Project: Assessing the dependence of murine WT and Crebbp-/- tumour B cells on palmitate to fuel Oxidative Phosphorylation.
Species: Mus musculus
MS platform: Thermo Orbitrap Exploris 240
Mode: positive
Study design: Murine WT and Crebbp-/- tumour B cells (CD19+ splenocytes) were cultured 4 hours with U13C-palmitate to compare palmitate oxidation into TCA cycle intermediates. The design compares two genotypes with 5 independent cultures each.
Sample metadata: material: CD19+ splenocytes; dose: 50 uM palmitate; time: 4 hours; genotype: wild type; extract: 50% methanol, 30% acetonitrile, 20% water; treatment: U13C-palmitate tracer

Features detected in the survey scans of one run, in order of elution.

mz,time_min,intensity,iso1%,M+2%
118.086,6.58,6.9e5,-,-
181.038,6.58,5.2e5,-,-
710.070,6.58,4.0e5,-,-
871.079,6.58,1.2e5,-,-
364.552,6.58,1.0e5,-,-
421.549,6.58,9.3e4,-,-
182.190,6.58,8.0e4,-,-
146.118,6.60,4.6e5,11,-
607.060,6.60,3.6e5,62,50
344.041,6.60,2.6e5,-,-
311.548,6.60,1.1e5,-,-
365.550,6.60,9.4e4,-,-
549.065,6.60,9.1e4,-,-
713.099,6.60,8.6e4,-,-
470.558,6.60,7.8e4,-,-
711.029,6.60,7.2e4,-,-
422.548,6.60,6.8e4,-,-
715.104,6.60,6.6e4,-,-
654.073,6.60,5.3e4,-,-
367.548,6.60,5.3e4,-,-
716.562,6.60,5.0e4,-,-
555.554,6.60,4.4e4,-,-
390.055,6.60,4.4e4,-,-
444.057,6.61,6.8e5,46,-
79.230,6.61,6.0e5,-,-
553.059,6.61,5.4e5,-,-
393.051,6.61,2.9e5,-,-
497.060,6.61,2.7e5,-,-
417.555,6.61,2.4e5,-,-
874.074,6.61,2.1e5,84,73
873.076,6.61,2.1e5,-,-
656.070,6.61,1.9e5,-,-
395.048,6.61,1.8e5,-,-
872.077,6.61,1.7e5,-,-
472.555,6.61,1.6e5,-,-
503.051,6.61,1.6e5,-,-
603.066,6.61,1.6e5,-,-
232.044,6.61,1.5e5,-,-
471.557,6.61,9.5e4,-,-
473.554,6.61,8.1e4,-,-
715.023,6.61,7.3e4,-,-
183.035,6.61,7.2e4,-,-
286.044,6.61,6.7e4,-,-
474.553,6.61,6.6e4,-,-
178.268,6.61,4.8e4,-,-
343.042,6.61,4.2e4,-,-
725.049,6.61,4.0e4,-,-
196.067,6.61,4.0e4,-,-
214.107,6.61,4.0e4,-,-
287.044,6.63,9.7e5,-,-
283.050,6.63,9.4e5,-,-
342.044,6.63,9.1e5,-,-
446.054,6.63,8.1e5,35,54
721.055,6.63,7.7e5,7,-
716.061,6.63,7.0e5,-,-
181.038,6.63,5.8e5,-,-
552.060,6.63,5.3e5,-,-
554.057,6.63,5.2e5,53,39
79.008,6.63,5.1e5,-,-
79.452,6.63,4.8e5,-,-
499.057,6.63,4.2e5,-,-
605.063,6.63,4.0e5,-,-
551.062,6.63,3.6e5,-,-
658.067,6.63,3.6e5,-,-
660.064,6.63,3.4e5,15,82
606.062,6.63,2.9e5,-,-
79.674,6.63,2.9e5,-,-
78.786,6.63,2.7e5,-,-
550.063,6.63,2.7e5,-,-
501.054,6.63,2.6e5,-,-
418.554,6.63,2.6e5,-,-
339.048,6.63,2.0e5,-,-
442.060,6.63,1.7e5,-,-
450.048,6.63,1.6e5,-,-
604.065,6.63,1.5e5,-,-
389.057,6.63,1.3e5,-,-
664.058,6.63,1.3e5,-,-
79.896,6.63,1.2e5,-,-
341.045,6.63,1.1e5,-,-
443.058,6.63,1.0e5,-,-
495.063,6.63,1.0e5,-,-
337.051,6.63,1.0e5,-,-
715.032,6.63,6.9e4,-,-
397.045,6.63,6.9e4,-,-
78.564,6.63,5.6e4,-,-
234.041,6.63,5.6e4,-,-
363.553,6.63,5.4e4,-,-
101.060,6.63,5.0e4,-,-
821.071,6.63,4.3e4,-,-
147.092,6.65,4.8e5,-,-
289.041,6.65,3.7e5,-,-
391.054,6.65,3.2e5,-,-
420.551,6.65,1.7e5,-,-
312.547,6.65,1.5e5,-,-
230.047,6.65,1.2e5,-,-
392.052,6.65,1.1e5,-,-
416.556,6.65,1.1e5,-,-
313.546,6.65,7.9e4,-,-
611.055,6.65,6.5e4,-,-
713.566,6.65,6.4e4,-,-
610.056,6.65,6.0e4,-,-
314.544,6.65,5.2e4,-,-
552.559,6.65,4.4e4,-,-
558.052,6.65,4.4e4,-,-
175.133,6.65,4.3e4,-,-
80.117,6.65,4.3e4,-,-
878.068,6.66,8.2e4,42,-
712.568,6.66,7.1e4,-,-
870.080,6.66,6.5e4,-,-
212.143,6.66,4.3e4,-,-
144.066,6.69,4.4e4,-,-
212.086,6.71,2.1e5,-,-
380.149,6.71,9.0e4,-,-
166.053,6.71,7.7e4,-,-
212.078,6.71,6.3e4,-,-
192.138,6.72,2.8e5,-,-
718.023,6.72,1.7e5,-,-
193.095,6.72,1.4e5,-,-
335.128,6.72,8.8e4,-,-
343.006,6.72,7.6e4,-,-
345.003,6.72,6.5e4,-,-
290.002,6.72,6.0e4,-,-
226.107,6.72,5.9e4,-,-
112.087,6.74,9.3e5,-,-
212.088,6.74,5.3e5,-,-
716.026,6.74,1.6e5,-,-
720.020,6.74,1.4e5,-,-
269.040,6.74,9.6e4,-,-
722.017,6.74,9.1e4,-,-
229.122,6.74,7.8e4,-,-
714.029,6.74,7.7e4,-,-
480.128,6.74,7.3e4,-,-
85.076,6.74,5.9e4,-,-
183.996,6.74,5.4e4,-,-
871.151,6.74,4.5e4,-,-
256.166,6.74,4.4e4,-,-
869.154,6.74,4.3e4,-,-
292.000,6.74,4.3e4,-,-
724.014,6.74,4.1e4,-,-
247.058,6.75,3.8e5,-,-
401.248,6.75,1.6e5,-,-
371.316,6.75,1.5e5,-,-
175.123,6.77,6.0e5,-,-
156.984,6.77,6.5e4,-,-
336.181,6.77,6.4e4,-,-
323.175,6.77,6.3e4,-,-
172.097,6.77,5.4e4,-,-
299.258,6.77,5.0e4,-,-
225.148,6.77,4.4e4,-,-
380.174,6.77,4.3e4,-,-
118.086,6.78,8.7e5,-,-
239.139,6.78,8.1e5,14,-
212.089,6.78,3.3e5,-,-
205.068,6.78,1.8e5,-,-
228.123,6.78,1.3e5,-,-
294.033,6.78,1.2e5,-,-
333.169,6.78,1.1e5,-,-
288.144,6.78,7.2e4,-,-
338.342,6.78,5.5e4,-,-
314.179,6.78,4.8e4,-,-
308.010,6.78,4.0e4,-,-
292.036,6.80,3.3e5,-,-
384.221,6.80,1.5e5,-,-
349.994,6.80,7.9e4,-,-
255.232,6.80,5.3e4,-,-
360.181,6.80,5.2e4,-,-
365.207,6.81,2.5e5,-,-
391.284,6.81,1.0e5,-,-
227.200,6.81,5.8e4,-,-
80.948,6.81,5.8e4,-,-
222.112,6.83,2.6e5,-,-
313.176,6.83,2.5e5,-,-
503.124,6.83,1.8e5,18,40
231.134,6.83,1.4e5,-,-
401.195,6.83,8.0e4,-,-
244.118,6.83,7.6e4,-,-
405.173,6.83,5.7e4,-,-
294.134,6.83,4.1e4,-,-
95.061,6.85,9.2e5,-,-
400.244,6.85,6.8e5,-,-
257.150,6.85,3.3e5,-,-
297.160,6.85,1.0e5,-,-
243.134,6.85,5.0e4,-,-
579.278,6.85,4.6e4,-,-
561.083,6.85,4.2e4,-,-
190.107,6.86,4.6e5,-,-
180.087,6.86,1.7e5,-,-
171.115,6.86,9.0e4,-,-
515.988,6.88,6.1e4,-,-
149.060,6.88,4.7e4,-,-
230.175,6.88,4.7e4,-,-
259.092,6.89,1.4e5,-,-
212.118,6.89,5.0e4,-,-
318.155,6.89,4.9e4,-,-
158.154,6.89,4.5e4,-,-
190.107,6.92,5.0e5,-,-
342.202,6.92,8.7e4,-,-
474.144,6.92,6.7e4,-,-
385.129,6.92,6.6e4,-,-
596.217,6.92,6.0e4,-,-
